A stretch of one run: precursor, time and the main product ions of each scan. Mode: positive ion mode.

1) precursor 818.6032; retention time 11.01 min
- 216.926 7
- 226.951 100
- 227.950 9
- 242.927 16
- 248.950 6
- 268.945 7
- 288.919 7
- 299.062 6
- 311.904 7
- 336.923 14
- 345.230 5
- 346.206 6
- 362.928 21
- 375.969 6
- 425.963 7
- 430.914 8
- 431.922 9
- 471.963 8
- 487.115 11
- 487.974 7
- 685.902 6
- 690.165 6

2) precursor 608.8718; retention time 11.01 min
- 200.953 100
- 225.053 16
- 226.951 77
- 226.967 27
- 244.924 12
- 267.923 14
- 274.884 14
- 288.928 13
- 288.948 12
- 311.030 12
- 327.014 14
- 336.925 61
- 338.934 11
- 362.933 30
- 379.014 14
- 404.912 36
- 404.947 16
- 427.278 15
- 449.965 12
- 463.021 13
- 472.902 26
- 540.900 21

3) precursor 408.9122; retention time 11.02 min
- 194.954 15
- 195.127 100
- 199.078 17
- 206.891 23
- 225.052 22
- 226.951 38
- 236.163 17
- 243.058 16
- 258.220 20
- 262.932 16
- 272.946 56
- 273.945 35
- 274.924 16
- 313.976 17
- 333.924 16
- 343.150 22
- 349.186 17
- 379.023 34
- 379.030 33
- 379.244 18
- 391.277 18
- 407.296 15

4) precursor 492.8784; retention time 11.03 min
- 218.914 17
- 220.938 16
- 225.053 13
- 225.081 10
- 226.950 45
- 226.982 10
- 234.179 10
- 282.910 9
- 283.175 12
- 288.923 100
- 291.865 14
- 307.172 9
- 309.163 13
- 329.072 9
- 343.806 10
- 355.000 13
- 356.913 12
- 358.927 11
- 395.004 10
- 443.029 9
- 466.021 10
- 469.002 13

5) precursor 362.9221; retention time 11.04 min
- 202.873 7
- 224.900 6
- 225.052 62
- 225.087 10
- 226.952 100
- 227.912 11
- 228.135 8
- 228.977 6
- 230.969 8
- 238.904 15
- 248.921 7
- 253.879 7
- 263.956 7
- 267.988 7
- 289.123 7
- 289.900 8
- 301.112 7
- 303.980 8
- 322.949 8
- 323.979 7
- 347.326 7
- 361.356 8

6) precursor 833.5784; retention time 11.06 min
- 226.954 100
- 267.918 10
- 267.932 13
- 284.950 8
- 288.922 12
- 301.217 7
- 362.926 26
- 436.864 7
- 465.869 8
- 466.929 8
- 472.920 6
- 504.879 10
- 533.456 7
- 556.869 10
- 566.897 8
- 634.864 8
- 634.881 7
- 651.828 8
- 719.888 7
- 770.835 7
- 802.554 7
- 833.589 69

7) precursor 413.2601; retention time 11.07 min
- 198.118 27
- 200.953 25
- 210.981 23
- 212.951 25
- 226.943 45
- 226.957 47
- 226.982 26
- 239.169 27
- 248.976 24
- 269.019 26
- 278.892 41
- 287.213 31
- 301.144 26
- 307.848 25
- 343.259 30
- 345.073 42
- 345.881 24
- 345.941 24
- 349.355 24
- 387.988 38
- 411.477 26
- 413.261 100

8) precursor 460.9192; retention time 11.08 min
- 198.955 100
- 198.981 11
- 200.953 19
- 200.985 13
- 201.111 10
- 212.937 16
- 225.055 53
- 226.949 66
- 226.969 12
- 227.003 11
- 236.987 11
- 242.924 11
- 242.977 10
- 256.963 25
- 273.887 12
- 282.887 13
- 288.941 12
- 316.969 12
- 355.023 12
- 361.999 11
- 363.314 13
- 423.910 11

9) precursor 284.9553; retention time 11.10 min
- 194.995 33
- 197.124 69
- 201.065 67
- 205.053 54
- 207.167 62
- 209.115 49
- 218.839 26
- 219.021 67
- 221.121 49
- 226.056 72
- 226.105 59
- 227.197 21
- 231.153 67
- 231.171 69
- 234.120 56
- 245.117 38
- 250.178 72
- 253.997 87
- 254.067 67
- 267.740 28
- 269.252 100
- 283.204 56

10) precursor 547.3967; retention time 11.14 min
- 200.954 9
- 211.023 11
- 220.931 11
- 225.051 9
- 226.953 28
- 247.037 7
- 262.921 7
- 272.942 12
- 284.961 5
- 300.911 7
- 305.137 100
- 306.138 38
- 323.149 36
- 332.912 6
- 362.924 5
- 365.145 6
- 402.920 6
- 426.805 8
- 467.837 6
- 471.794 8
- 489.787 5
- 522.064 5

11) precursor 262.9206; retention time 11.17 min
- 196.986 12
- 197.808 16
- 198.234 9
- 201.048 16
- 202.028 18
- 202.930 7
- 203.026 7
- 203.071 100
- 203.089 21
- 203.113 13
- 205.066 21
- 209.157 12
- 215.038 13
- 217.014 15
- 228.123 12
- 231.025 35
- 231.035 26
- 231.050 16
- 233.100 18
- 235.098 17
- 241.861 8
- 245.052 9

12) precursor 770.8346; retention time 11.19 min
- 198.959 6
- 200.956 13
- 216.928 6
- 220.939 5
- 225.052 13
- 226.951 100
- 226.971 6
- 246.944 5
- 267.105 5
- 288.920 6
- 294.945 5
- 302.213 5
- 306.905 6
- 344.937 5
- 362.910 7
- 362.924 10
- 430.913 15
- 430.949 4
- 432.970 7
- 498.882 6
- 498.899 21
- 566.882 7

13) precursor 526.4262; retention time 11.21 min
- 198.960 14
- 220.934 18
- 225.049 21
- 226.948 67
- 226.969 21
- 232.980 18
- 242.979 21
- 303.801 14
- 311.034 24
- 327.016 18
- 327.210 100
- 371.910 34
- 376.991 15
- 379.080 15
- 385.999 14
- 388.909 22
- 397.012 16
- 450.994 14
- 470.329 14
- 489.805 16
- 523.602 16
- 526.431 35

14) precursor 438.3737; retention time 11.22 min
- 226.952 25
- 228.199 19
- 232.907 69
- 239.150 100
- 247.245 17
- 254.901 21
- 265.815 20
- 288.915 26
- 298.882 18
- 300.891 33
- 300.934 17
- 301.141 17
- 317.171 18
- 322.896 24
- 354.325 19
- 371.160 37
- 380.903 19
- 391.868 18
- 405.340 19
- 418.895 19
- 421.191 22
- 436.317 19

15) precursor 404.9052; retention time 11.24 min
- 195.113 10
- 195.126 31
- 200.953 100
- 216.922 17
- 220.941 9
- 224.908 11
- 225.050 10
- 226.956 13
- 237.140 9
- 267.098 18
- 267.925 15
- 267.938 10
- 268.915 14
- 275.078 10
- 279.907 14
- 286.944 11
- 316.144 11
- 335.024 11
- 339.031 13
- 339.154 14
- 339.979 9
- 359.258 10

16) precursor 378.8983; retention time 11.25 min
- 195.124 93
- 195.143 21
- 198.961 21
- 208.887 43
- 224.874 34
- 226.897 24
- 242.926 51
- 254.891 41
- 255.890 29
- 267.100 34
- 269.896 21
- 293.925 22
- 295.923 23
- 296.945 35
- 308.918 23
- 335.980 34
- 336.971 38
- 337.969 100
- 338.977 25
- 347.090 21
- 349.215 21
- 377.301 32

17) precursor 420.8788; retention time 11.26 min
- 216.925 100
- 222.992 24
- 225.048 34
- 225.059 34
- 226.953 100
- 226.970 50
- 227.954 26
- 239.148 26
- 243.020 24
- 267.267 24
- 282.901 26
- 282.912 28
- 284.974 39
- 288.926 38
- 288.980 27
- 322.978 30
- 325.107 26
- 333.916 25
- 337.101 25
- 355.023 25
- 394.996 41
- 419.262 26

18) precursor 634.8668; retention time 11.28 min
- 200.953 7
- 225.054 29
- 226.052 11
- 226.951 100
- 226.973 12
- 227.950 7
- 250.894 9
- 277.190 6
- 288.926 8
- 294.940 14
- 351.008 6
- 361.028 11
- 362.928 47
- 362.949 9
- 371.166 12
- 397.876 7
- 430.913 65
- 439.219 8
- 519.905 8
- 557.476 9
- 576.798 6
- 632.889 9

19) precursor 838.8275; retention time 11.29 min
- 200.951 15
- 216.920 10
- 225.054 6
- 226.952 100
- 226.976 5
- 227.954 5
- 242.930 19
- 262.920 6
- 288.927 5
- 294.910 5
- 294.940 10
- 362.932 13
- 420.882 8
- 430.912 10
- 430.935 8
- 439.874 5
- 516.862 5
- 560.949 5
- 566.889 20
- 566.916 7
- 675.786 5
- 838.829 5

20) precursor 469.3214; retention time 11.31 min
- 200.950 31
- 204.914 13
- 218.953 7
- 220.937 18
- 226.952 11
- 228.204 6
- 232.902 9
- 241.164 8
- 245.119 100
- 246.129 25
- 260.926 8
- 262.910 7
- 262.923 15
- 283.175 46
- 284.177 15
- 285.149 12
- 287.190 7
- 331.914 10
- 334.937 7
- 341.715 7
- 409.065 7
- 410.977 9

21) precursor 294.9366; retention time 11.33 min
- 199.997 12
- 202.048 11
- 206.087 8
- 218.007 17
- 219.104 11
- 221.126 10
- 221.919 14
- 224.999 17
- 225.049 38
- 226.049 13
- 226.063 12
- 226.953 100
- 226.978 16
- 233.114 13
- 234.134 10
- 236.111 10
- 248.156 12
- 250.232 14
- 255.857 14
- 260.130 13
- 293.196 9
- 293.248 10

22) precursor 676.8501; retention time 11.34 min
- 198.955 10
- 200.955 43
- 226.953 100
- 226.981 14
- 236.914 12
- 278.902 11
- 288.923 13
- 294.944 15
- 300.894 9
- 323.004 10
- 336.928 17
- 362.924 46
- 362.952 13
- 362.957 19
- 401.914 14
- 404.913 29
- 423.917 10
- 430.921 17
- 472.899 26
- 513.471 10
- 540.886 22
- 663.466 22

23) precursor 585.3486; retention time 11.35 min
- 198.958 24
- 218.921 8
- 225.058 12
- 226.953 100
- 242.918 13
- 242.940 8
- 246.995 8
- 267.101 10
- 288.919 9
- 294.878 7
- 304.973 7
- 311.927 13
- 312.940 8
- 327.021 7
- 362.933 10
- 363.046 7
- 378.914 8
- 382.936 10
- 450.874 7
- 518.956 8
- 583.402 8
- 585.357 8

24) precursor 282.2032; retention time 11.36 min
- 199.078 10
- 200.998 10
- 201.048 10
- 202.050 10
- 202.096 12
- 203.067 35
- 205.020 13
- 216.112 10
- 216.919 10
- 216.950 14
- 220.057 21
- 223.115 10
- 225.114 10
- 243.144 11
- 247.170 12
- 247.250 12
- 250.181 41
- 251.172 26
- 263.182 16
- 265.019 10
- 280.099 100
- 280.131 10

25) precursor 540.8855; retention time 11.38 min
- 200.950 50
- 204.907 13
- 220.935 13
- 225.052 25
- 226.952 62
- 226.970 15
- 226.999 13
- 242.936 13
- 262.923 12
- 267.101 17
- 270.979 28
- 288.931 12
- 302.889 15
- 327.202 49
- 330.828 15
- 336.928 100
- 362.930 13
- 363.199 12
- 404.071 13
- 407.028 13
- 472.855 12
- 474.918 13

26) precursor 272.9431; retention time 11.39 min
- 196.136 13
- 197.020 27
- 197.134 25
- 198.083 24
- 199.117 26
- 201.089 21
- 203.074 17
- 204.956 23
- 212.933 18
- 225.054 100
- 227.056 17
- 227.082 24
- 229.056 17
- 230.111 19
- 230.925 27
- 231.928 19
- 232.260 11
- 237.826 10
- 241.145 23
- 244.260 23
- 256.266 35
- 257.173 10

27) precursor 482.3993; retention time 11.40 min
- 199.173 7
- 226.951 44
- 239.149 13
- 240.112 6
- 241.029 6
- 243.903 6
- 261.259 7
- 262.924 9
- 283.174 100
- 283.207 11
- 284.178 10
- 284.961 7
- 286.977 11
- 288.919 16
- 339.012 7
- 369.255 6
- 383.948 6
- 387.981 16
- 408.935 6
- 421.974 6
- 422.836 8
- 445.004 7

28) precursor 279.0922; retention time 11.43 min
- 194.991 2
- 196.002 4
- 199.919 2
- 201.047 27
- 202.050 3
- 202.065 2
- 202.989 2
- 203.070 4
- 203.142 2
- 217.038 2
- 219.007 2
- 219.063 5
- 220.057 2
- 220.937 2
- 220.980 2
- 221.055 2
- 238.053 2
- 243.172 2
- 249.129 2
- 261.113 2
- 270.981 2
- 279.092 100

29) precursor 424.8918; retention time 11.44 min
- 195.126 4
- 203.071 10
- 204.085 2
- 218.916 3
- 220.934 26
- 220.958 5
- 225.053 3
- 226.950 13
- 239.044 3
- 239.151 20
- 245.118 100
- 246.119 9
- 247.118 4
- 264.133 5
- 283.181 2
- 288.922 24
- 306.936 2
- 308.835 2
- 313.909 4
- 316.884 4
- 355.015 6
- 355.831 3

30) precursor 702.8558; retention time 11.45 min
- 200.945 6
- 200.956 6
- 225.050 29
- 226.952 100
- 226.997 6
- 228.962 5
- 265.050 6
- 267.925 7
- 288.923 11
- 294.938 16
- 322.969 5
- 361.031 9
- 362.922 9
- 398.823 6
- 430.852 6
- 430.911 52
- 498.908 12
- 499.863 5
- 499.906 6
- 569.008 5
- 634.891 5
- 672.112 5

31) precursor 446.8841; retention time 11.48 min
- 198.965 28
- 200.954 41
- 204.981 27
- 216.919 29
- 216.930 28
- 219.098 30
- 225.053 42
- 226.093 28
- 226.943 71
- 226.953 100
- 228.970 27
- 229.200 32
- 242.924 98
- 242.954 34
- 243.943 52
- 265.051 28
- 306.866 27
- 323.238 40
- 354.905 28
- 357.146 28
- 387.978 31
- 411.364 67

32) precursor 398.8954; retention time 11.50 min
- 194.934 100
- 195.119 24
- 196.100 27
- 203.013 28
- 203.067 26
- 204.912 41
- 218.926 23
- 226.950 42
- 252.988 23
- 262.919 38
- 262.940 28
- 286.215 25
- 296.294 53
- 301.923 23
- 303.923 28
- 313.951 25
- 336.899 27
- 339.347 27
- 347.292 23
- 352.857 24
- 361.339 26
- 362.912 24

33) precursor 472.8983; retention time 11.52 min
- 198.959 18
- 200.953 100
- 200.970 37
- 200.980 21
- 225.057 19
- 226.962 50
- 254.884 19
- 266.986 13
- 267.100 16
- 270.973 22
- 286.970 14
- 288.927 19
- 310.985 13
- 311.029 19
- 322.850 13
- 336.927 35
- 361.080 13
- 381.814 14
- 393.011 13
- 403.188 16
- 455.403 15
- 470.316 18

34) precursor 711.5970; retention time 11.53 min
- 200.958 13
- 203.068 9
- 213.179 6
- 225.057 8
- 226.952 100
- 241.022 8
- 262.933 8
- 263.079 7
- 272.938 6
- 288.921 22
- 304.910 12
- 306.897 7
- 330.912 6
- 361.026 9
- 361.037 8
- 362.926 14
- 429.802 7
- 594.837 7
- 620.977 7
- 642.819 7
- 644.832 7
- 711.607 51

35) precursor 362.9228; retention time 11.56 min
- 197.222 11
- 201.874 12
- 204.913 11
- 208.885 10
- 218.876 24
- 225.059 41
- 226.057 20
- 226.951 100
- 227.045 12
- 233.229 10
- 238.162 13
- 243.994 11
- 255.057 10
- 259.079 10
- 274.158 10
- 280.936 14
- 293.138 11
- 294.876 17
- 295.968 19
- 296.036 10
- 329.180 11
- 346.938 11

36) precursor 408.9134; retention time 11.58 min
- 195.122 100
- 196.129 22
- 198.951 18
- 204.960 36
- 206.115 22
- 226.888 16
- 226.954 41
- 250.188 17
- 272.940 73
- 272.962 20
- 273.940 37
- 274.964 21
- 274.993 33
- 282.902 18
- 291.981 17
- 311.037 47
- 311.050 31
- 318.156 22
- 339.159 25
- 378.184 19
- 387.905 18
- 394.126 19

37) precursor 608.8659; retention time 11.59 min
- 194.932 11
- 200.954 62
- 200.966 50
- 220.933 19
- 226.952 100
- 226.967 26
- 278.900 12
- 294.940 25
- 311.037 12
- 336.928 91
- 344.894 15
- 352.891 12
- 361.027 14
- 361.031 17
- 362.924 11
- 404.901 30
- 404.913 27
- 472.901 40
- 473.949 11
- 512.843 12
- 566.908 11
- 580.863 15

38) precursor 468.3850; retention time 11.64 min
- 194.934 12
- 198.996 9
- 223.191 7
- 225.049 11
- 226.951 36
- 239.148 11
- 245.116 100
- 246.120 42
- 247.123 10
- 261.970 7
- 262.921 26
- 265.044 7
- 283.160 18
- 283.175 46
- 292.920 7
- 300.896 10
- 321.990 8
- 330.921 9
- 339.001 8
- 407.111 8
- 412.954 7
- 425.068 7

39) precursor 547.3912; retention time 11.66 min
- 198.956 6
- 200.956 6
- 225.051 7
- 225.068 5
- 226.952 45
- 288.923 8
- 294.937 5
- 305.137 100
- 305.170 10
- 306.139 16
- 307.054 5
- 313.034 4
- 320.873 4
- 323.100 6
- 323.149 34
- 325.010 4
- 336.808 8
- 475.418 4
- 478.926 7
- 479.236 5
- 489.801 5
- 545.550 4

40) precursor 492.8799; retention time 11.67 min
- 208.894 7
- 216.921 8
- 226.951 49
- 226.985 8
- 240.931 7
- 274.936 7
- 283.163 9
- 288.922 100
- 288.947 11
- 302.069 7
- 312.901 13
- 323.965 7
- 326.953 7
- 350.864 7
- 376.275 8
- 395.005 9
- 398.908 11
- 431.086 8
- 444.984 7
- 456.970 7
- 466.005 11
- 491.332 9

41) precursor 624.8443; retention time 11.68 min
- 198.960 9
- 200.955 8
- 218.923 9
- 226.952 100
- 226.965 25
- 226.971 26
- 226.981 21
- 284.952 9
- 288.920 21
- 293.036 9
- 294.943 14
- 327.018 12
- 352.903 8
- 361.035 10
- 362.930 9
- 378.897 12
- 443.939 9
- 488.876 15
- 492.896 17
- 497.007 8
- 512.967 8
- 530.855 10

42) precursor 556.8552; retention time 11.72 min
- 198.960 10
- 200.947 12
- 216.924 7
- 217.008 12
- 225.052 20
- 225.073 11
- 225.092 7
- 226.952 100
- 284.993 11
- 294.930 9
- 311.053 7
- 327.021 10
- 352.883 9
- 352.902 11
- 356.935 7
- 361.027 7
- 362.928 8
- 362.946 8
- 371.224 23
- 374.923 9
- 422.885 8
- 489.819 9

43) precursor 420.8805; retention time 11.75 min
- 216.920 97
- 216.940 17
- 216.998 12
- 218.920 18
- 220.939 11
- 225.053 17
- 226.953 100
- 227.950 11
- 236.883 13
- 239.152 39
- 245.127 16
- 254.932 13
- 271.003 13
- 277.006 13
- 288.005 12
- 296.887 12
- 296.998 12
- 305.923 12
- 403.843 12
- 405.728 13
- 418.355 19
- 419.331 23

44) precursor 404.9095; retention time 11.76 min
- 195.122 34
- 198.965 16
- 200.954 100
- 201.034 14
- 203.074 15
- 225.045 28
- 226.996 16
- 245.124 16
- 246.865 15
- 251.060 15
- 264.026 14
- 267.096 35
- 267.935 28
- 277.906 16
- 288.926 20
- 334.923 21
- 339.254 15
- 340.016 20
- 345.036 16
- 360.309 17
- 363.197 18
- 371.235 16

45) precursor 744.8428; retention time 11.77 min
- 200.953 29
- 200.964 8
- 216.920 6
- 220.935 9
- 226.953 100
- 227.952 7
- 242.927 11
- 262.922 7
- 288.912 7
- 288.921 7
- 294.938 8
- 336.932 6
- 362.912 8
- 362.928 8
- 379.030 7
- 386.848 6
- 430.924 10
- 446.897 6
- 460.852 6
- 472.907 8
- 513.006 8
- 540.891 6

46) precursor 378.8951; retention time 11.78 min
- 195.121 77
- 200.864 20
- 208.882 29
- 209.886 16
- 222.887 14
- 226.909 16
- 232.089 17
- 244.997 25
- 252.944 18
- 263.017 29
- 276.917 16
- 278.869 16
- 278.918 19
- 294.912 15
- 296.930 16
- 334.282 17
- 337.959 22
- 337.976 100
- 338.029 15
- 344.244 17
- 359.209 16
- 359.247 19

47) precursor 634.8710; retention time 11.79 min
- 198.958 9
- 200.953 6
- 225.055 27
- 225.070 7
- 226.902 6
- 226.951 100
- 226.994 6
- 232.905 14
- 242.916 7
- 242.920 9
- 285.817 5
- 294.940 9
- 311.056 7
- 361.029 15
- 362.929 65
- 371.164 6
- 413.265 11
- 430.015 5
- 430.911 53
- 432.915 5
- 496.988 6
- 498.905 10

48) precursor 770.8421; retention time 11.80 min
- 225.084 5
- 226.951 100
- 226.977 7
- 256.960 8
- 265.118 6
- 288.924 8
- 294.936 7
- 304.893 5
- 308.941 5
- 353.911 5
- 361.024 7
- 362.928 9
- 363.921 5
- 392.892 6
- 400.891 5
- 406.160 5
- 430.913 10
- 477.827 5
- 498.906 13
- 498.987 5
- 566.892 10
- 768.710 5

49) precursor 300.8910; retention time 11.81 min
- 195.209 17
- 204.919 20
- 212.940 14
- 215.119 13
- 224.104 12
- 240.001 14
- 240.245 18
- 241.117 15
- 242.180 14
- 243.961 16
- 245.117 100
- 246.132 18
- 257.994 14
- 265.221 14
- 266.172 12
- 267.187 13
- 282.143 16
- 283.165 13
- 283.183 15
- 283.263 25
- 284.266 12
- 299.351 13

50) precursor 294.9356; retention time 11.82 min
- 203.070 7
- 213.114 7
- 213.183 6
- 214.986 7
- 223.156 6
- 224.941 8
- 225.045 9
- 225.056 15
- 225.068 8
- 226.049 12
- 226.061 11
- 226.952 100
- 226.989 6
- 227.059 6
- 233.053 6
- 234.151 6
- 235.131 8
- 236.137 6
- 237.083 8
- 237.168 7
- 246.144 6
- 277.214 15

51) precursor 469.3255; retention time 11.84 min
- 197.018 8
- 200.953 20
- 207.176 9
- 225.045 14
- 225.055 13
- 232.911 8
- 245.119 100
- 245.133 29
- 246.123 38
- 262.918 29
- 265.046 8
- 272.939 12
- 280.918 10
- 283.175 83
- 284.186 11
- 293.243 9
- 325.013 8
- 334.919 12
- 354.912 11
- 428.788 8
- 435.317 8
- 469.326 56

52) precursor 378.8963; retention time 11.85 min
- 195.881 22
- 200.853 33
- 202.874 36
- 208.887 54
- 233.072 27
- 234.931 22
- 240.903 18
- 244.954 20
- 245.002 22
- 252.949 19
- 259.854 22
- 262.920 24
- 277.917 20
- 278.938 20
- 279.916 20
- 283.178 19
- 296.959 27
- 303.038 24
- 318.910 21
- 320.002 27
- 322.959 29
- 337.977 100

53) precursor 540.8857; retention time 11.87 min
- 200.955 70
- 214.930 9
- 225.054 16
- 226.952 81
- 256.970 9
- 267.096 14
- 268.954 10
- 271.874 9
- 272.945 9
- 278.897 9
- 288.930 10
- 327.201 42
- 327.217 13
- 327.245 11
- 328.203 13
- 329.906 12
- 334.912 9
- 336.925 100
- 337.928 8
- 378.912 8
- 404.918 15
- 405.862 12

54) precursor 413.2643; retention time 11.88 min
- 197.124 11
- 200.950 11
- 220.940 19
- 225.053 22
- 226.951 81
- 232.907 16
- 242.996 12
- 264.150 12
- 267.001 14
- 267.169 12
- 278.895 13
- 288.928 11
- 294.061 12
- 296.990 13
- 298.948 20
- 303.151 17
- 305.032 12
- 345.073 12
- 347.900 11
- 364.947 11
- 366.384 14
- 413.266 100

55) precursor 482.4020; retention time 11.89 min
- 218.920 20
- 220.937 18
- 225.053 24
- 225.178 20
- 226.951 72
- 238.973 15
- 239.149 18
- 254.991 13
- 276.948 22
- 278.961 12
- 280.895 15
- 283.174 100
- 284.183 29
- 289.892 12
- 306.990 12
- 320.972 12
- 387.987 19
- 415.064 19
- 448.212 13
- 456.976 13
- 480.452 13
- 482.397 20

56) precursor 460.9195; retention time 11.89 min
- 198.956 100
- 200.957 27
- 217.964 18
- 222.880 18
- 225.052 18
- 225.079 26
- 226.952 88
- 252.949 15
- 255.798 16
- 255.849 15
- 256.040 16
- 256.961 29
- 264.952 15
- 265.046 28
- 310.907 15
- 334.926 27
- 334.963 16
- 372.989 15
- 399.352 15
- 408.910 16
- 418.933 20
- 422.999 22

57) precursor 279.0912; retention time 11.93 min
- 201.048 31
- 201.075 4
- 202.043 2
- 202.072 2
- 203.024 2
- 205.156 2
- 206.993 2
- 207.061 2
- 207.220 2
- 217.120 2
- 219.056 27
- 220.935 2
- 224.029 2
- 234.085 3
- 235.171 2
- 238.053 3
- 244.100 3
- 250.077 2
- 260.155 2
- 261.180 2
- 264.982 2
- 279.094 100

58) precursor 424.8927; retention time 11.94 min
- 198.983 2
- 203.073 13
- 203.101 2
- 218.919 3
- 220.936 13
- 226.948 3
- 239.151 9
- 239.167 3
- 245.044 2
- 245.119 100
- 246.120 14
- 247.154 2
- 254.119 2
- 263.130 3
- 271.112 2
- 272.947 2
- 288.918 10
- 288.936 4
- 336.915 2
- 365.148 3
- 421.323 2
- 423.282 2

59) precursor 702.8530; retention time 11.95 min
- 200.950 9
- 225.051 12
- 226.953 100
- 242.924 7
- 247.038 7
- 267.109 6
- 288.919 8
- 294.935 8
- 300.889 7
- 352.899 9
- 362.928 33
- 362.955 7
- 385.194 7
- 392.878 7
- 430.916 74
- 430.953 7
- 472.872 6
- 486.911 5
- 498.865 6
- 498.902 15
- 566.899 13
- 602.843 7

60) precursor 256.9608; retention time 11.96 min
- 195.140 71
- 197.104 51
- 198.185 71
- 216.959 69
- 225.054 66
- 237.985 34
- 240.091 66
- 240.129 89
- 245.048 100
- 255.230 80
